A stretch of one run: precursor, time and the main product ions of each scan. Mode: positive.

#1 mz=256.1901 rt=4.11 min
strong (>30%): 175.0668 186.0607
medium (5-30%): 130.0698 146.0652 147.0715 158.0674 159.0733 172.0791 173.0900 174.0576 176.0714 184.0825 188.0747 200.0748
weak (<5%): 118.0725 128.0548 142.1036 145.0978 160.0772 181.0799 183.0712 185.0904 187.0991 189.0836 198.0830 199.1539 201.0835 202.0881

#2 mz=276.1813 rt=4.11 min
strong (>30%): 159.0704 175.0662 274.1848
medium (5-30%): 120.0827 134.0674 143.0779 145.0517 147.0770 148.0767 158.0674 160.0760 161.0788 176.0742 186.0804 187.0963 188.0746 190.0753 194.2015 200.0724 202.0920 204.1139 256.1818 271.1156 273.2087
weak (<5%): 131.0858 172.0851 173.0871 174.0563 174.9787 242.1568 273.9083

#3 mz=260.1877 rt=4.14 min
strong (>30%): 175.0678
medium (5-30%): 146.0646 147.0712 176.0709 188.0748 189.0817 258.1858
weak (<5%): 159.0722 172.0813 186.0620

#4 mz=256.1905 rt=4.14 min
strong (>30%): 159.0732 168.0816 172.0790 175.0680 184.0832 185.0862 186.0604
medium (5-30%): 97.1059 105.0375 115.0582 130.0750 145.0592 146.0659 147.0699 155.0682 158.0636 160.0682 169.0877 170.0589 173.0897 174.0625 183.0709 187.0637 188.0725 189.0745 198.0996 200.0767 201.0819 202.0961 215.1414
weak (<5%): 196.1015 212.1134

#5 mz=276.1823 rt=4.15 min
strong (>30%): 175.0659 274.1865
medium (5-30%): 145.0515 146.0647 147.0741 159.0773 160.0730 162.0560 172.0792 173.0813 188.0758 202.0952 273.2065
weak (<5%): 80.0300 96.0847 117.0633 133.0580 148.0726 161.1071 163.0667 174.0912 176.0703 178.0559 179.0610 185.1162 189.0802 201.1119 230.1190 232.1347 249.1699 258.1543

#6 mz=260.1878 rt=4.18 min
strong (>30%): 175.0673
medium (5-30%): 146.0638 147.0724 159.0717 172.0798 176.0702 186.0608 188.0737 258.1883
weak (<5%): 130.0683 160.0744 162.0575 189.0807 202.0919

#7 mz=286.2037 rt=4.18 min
strong (>30%): 158.0647 159.0717 162.0575 172.0790 175.0685 184.0765 186.0636 198.0979
medium (5-30%): 117.0564 126.8960 129.0737 130.0724 144.0493 146.0635 147.0700 156.0811 160.0791 163.0586 171.0735 173.0802 174.0616 176.0730 183.0730 185.0862 188.0733 189.0793 196.0801 199.1016 200.0831 201.0793 202.0960 213.1173 226.1237 254.1577 270.1865 284.2016

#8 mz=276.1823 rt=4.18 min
strong (>30%): 175.0669 274.1866
medium (5-30%): 146.0609 160.0765 176.0685 188.0733 189.0787 202.0920 273.2102
weak (<5%): 147.0727 148.0771 159.0715 162.0617 174.0814 178.0536 186.0973

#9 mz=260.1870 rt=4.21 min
strong (>30%): 175.0662 186.0587 258.1547
medium (5-30%): 146.0640 147.0721 148.0757 162.0590 176.0721 187.0631 188.0755 189.0805 202.0877
weak (<5%): 104.0509 159.0716 160.0448 172.0786 174.0623

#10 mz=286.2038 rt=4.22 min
strong (>30%): 158.0642 159.0708 172.0795 184.0804 198.0950
medium (5-30%): 130.0714 132.0453 144.0458 146.0639 160.0770 162.0569 163.0643 171.0663 173.0872 174.0592 175.0678 176.0772 183.0728 185.0852 186.0892 188.0733 196.0712 197.0900 199.0997 200.0842 202.0881 212.1112 213.1173 225.0227 226.1263 240.1429 254.1659 284.2002
weak (<5%): 99.9657 156.0786 270.1957

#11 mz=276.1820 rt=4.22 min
strong (>30%): 175.0662 274.1865
medium (5-30%): 146.0657 147.0713 159.0712 160.0758 162.0590 173.0843 176.0731 188.0740 202.0923 273.2095
weak (<5%): 130.0677 132.0526 144.0476 156.0860 172.0835 174.0576 186.0918 189.0792 203.0950 256.1747

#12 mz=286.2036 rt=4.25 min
strong (>30%): 158.0634 159.0710 172.0782 175.0678 183.0705 184.0799 185.0879 198.0963
medium (5-30%): 69.0746 146.0660 154.0712 156.0795 160.0772 161.0702 162.0611 173.0797 174.0633 176.0739 186.0874 188.0742 189.0771 196.0797 197.0861 199.0981 200.1024 212.1092 226.1208 240.1436 268.1735 284.2045
weak (<5%): 106.0327 130.0675 144.0430 163.0638 171.0650 194.1387

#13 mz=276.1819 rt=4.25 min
strong (>30%): 175.0683 274.1856
medium (5-30%): 146.0661 147.0715 159.0737 161.0802 174.0795 176.0696 188.0760 273.2106
weak (<5%): 160.0765 162.0558 172.0789 173.0843 186.0998 189.0844 190.0835 202.0897

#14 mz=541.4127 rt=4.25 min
strong (>30%): 270.1878 272.2030
medium (5-30%): 271.1898 273.2018 286.1813
weak (<5%): 172.0762 181.0793 184.0653 258.1641 275.2130 286.6874 371.1715 431.9423

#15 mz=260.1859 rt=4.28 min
strong (>30%): 175.0665 186.0596
medium (5-30%): 146.0618 147.0716 158.0671 172.0774 176.0691 187.0584 188.0727 258.1504
weak (<5%): 125.8355 130.0750 131.0436 159.0704 162.0589 189.0780 190.0838 192.0839 200.0744 202.0878 234.7838

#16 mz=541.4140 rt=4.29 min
strong (>30%): 270.1890 272.2042
medium (5-30%): 271.1953 273.2059
weak (<5%): 185.0857 186.0974 274.2166

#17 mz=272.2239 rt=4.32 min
strong (>30%): 159.0731 172.0805 184.0811 185.0870 270.1916
medium (5-30%): 160.0766 168.0848 173.0856 186.0933 198.0967
weak (<5%): 130.0692 158.0640 175.0677

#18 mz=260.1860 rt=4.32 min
strong (>30%): 175.0683
medium (5-30%): 146.0657 147.0716 176.0692 186.0599 187.0588 188.0723 202.0865 258.1564
weak (<5%): 81.0712 104.0535 129.0521 130.0678 156.0780 159.0762 162.0591 173.0814 174.0612 175.1726 180.0947 184.0316 189.0998 200.0810 201.0743 214.0956 242.1566

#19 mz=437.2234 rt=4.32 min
strong (>30%): 272.1975 303.1123 306.1210 337.1143 357.1477 371.2097 390.1744 393.1642

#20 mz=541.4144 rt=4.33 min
strong (>30%): 270.1894 272.2047
medium (5-30%): 271.1944 273.2089
weak (<5%): 185.0879

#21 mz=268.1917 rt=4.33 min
strong (>30%): 159.0724 184.0805 185.0875
medium (5-30%): 168.0847 172.0795 186.0955 198.0946 199.1000
weak (<5%): 130.0692 145.0570 158.0616 160.0777 173.0851 183.0688

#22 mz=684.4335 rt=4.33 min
strong (>30%): 270.1890 272.2036
medium (5-30%): 271.1896 273.2117
weak (<5%): 135.0062 274.1861 278.2037 284.2003 357.1477 371.1600 375.1866 383.1552 437.1952 466.1933 681.3961

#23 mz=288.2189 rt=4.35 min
strong (>30%): 159.0706 162.0590 198.0959 286.1849
medium (5-30%): 130.0694 144.0498 146.0651 158.0640 160.0739 172.0790 174.0587 175.0664 176.0761 183.0704 184.0794 185.0862 186.0928 188.0748 212.1099 214.1203
weak (<5%): 116.0556 147.0730 163.0631 168.0782 173.0893 189.0860 199.1006 200.1075 202.0879 226.1244 228.1459 240.1364 270.1926

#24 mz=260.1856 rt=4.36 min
strong (>30%): 175.0668
medium (5-30%): 146.0639 147.0750 174.0557 176.0724 186.0593 188.0695 258.1560
weak (<5%): 118.0725 129.0594 130.0725 132.0894 133.0581 159.0681 172.0873 177.0793 187.0938 190.0929 200.0701 201.0745 202.0972 230.1217

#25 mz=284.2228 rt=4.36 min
strong (>30%): 158.0613 159.0707 172.0807 184.0790 186.0663 198.0948
medium (5-30%): 117.0551 120.0477 128.0764 130.0704 144.0478 146.0607 147.0701 160.0750 162.0607 168.0890 171.0677 174.0635 175.0689 176.0762 183.0694 185.0888 188.0723 199.0995 200.0910 202.0906 203.0861 212.1104 216.1014 226.1292 240.1458 244.1685 268.1724 272.0189
weak (<5%): 173.0790 187.0729

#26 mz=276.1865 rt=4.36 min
strong (>30%): 175.0671 274.1862
medium (5-30%): 147.0721 160.0760 176.0746 188.0754 273.2087
weak (<5%): 146.0627 148.0748

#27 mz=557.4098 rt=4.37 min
strong (>30%): 270.1892 272.2059 286.1850 288.1971
medium (5-30%): 198.1039 200.0814 234.0815 240.1375 267.1523 271.1922 273.2127 274.1872 283.1805 284.2082 287.1884 289.2035 311.1942 357.1841 398.1728 516.9560
weak (<5%): 130.0752 184.0772 186.9335 235.7815 285.2158 291.1957 296.2098 296.8575

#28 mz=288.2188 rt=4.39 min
strong (>30%): 159.0718 162.0579 175.0663 184.0799 198.0959 286.1861
medium (5-30%): 144.0480 146.0635 158.0636 160.0750 172.0795 173.0820 176.0744 183.0736 185.0845 186.0926 188.0740 199.0989 200.1084 212.1114
weak (<5%): 116.0534 120.0490 130.0718 147.0715 156.0830 163.0612 168.0854 174.0660 177.0642 187.0932 213.1115 214.1261 226.1270 228.1442 240.1401 270.1895

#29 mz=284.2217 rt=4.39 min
strong (>30%): 159.0712 162.0592 172.0765 175.0671 184.0797 198.0941
medium (5-30%): 145.0533 146.0646 156.0814 158.0648 160.0776 171.0730 174.0576 176.0765 183.0725 185.0878 186.0618 188.0764 199.0972 202.0918 212.1104 214.0880 226.1276 240.1478
weak (<5%): 116.0555 129.0813 130.0707 144.0506 154.0701 155.0718 157.0833 180.0950 182.1050 189.0778 197.0873 227.1222

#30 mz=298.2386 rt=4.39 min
strong (>30%): 159.0729 172.0800 173.0809 296.2072
medium (5-30%): 71.9759 158.0675 161.0761 162.0593 182.0936 183.0669 184.0774 186.0958 196.1341 199.0944 210.0857 216.0769 217.0628 221.0441 225.1228 226.1338 234.1500 268.9998 292.6881 294.1841

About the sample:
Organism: Pseudomonas aeruginosa
Acquired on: microTOF LC
This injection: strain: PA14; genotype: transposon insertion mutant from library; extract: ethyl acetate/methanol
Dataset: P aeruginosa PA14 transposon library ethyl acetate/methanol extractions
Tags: proteomics
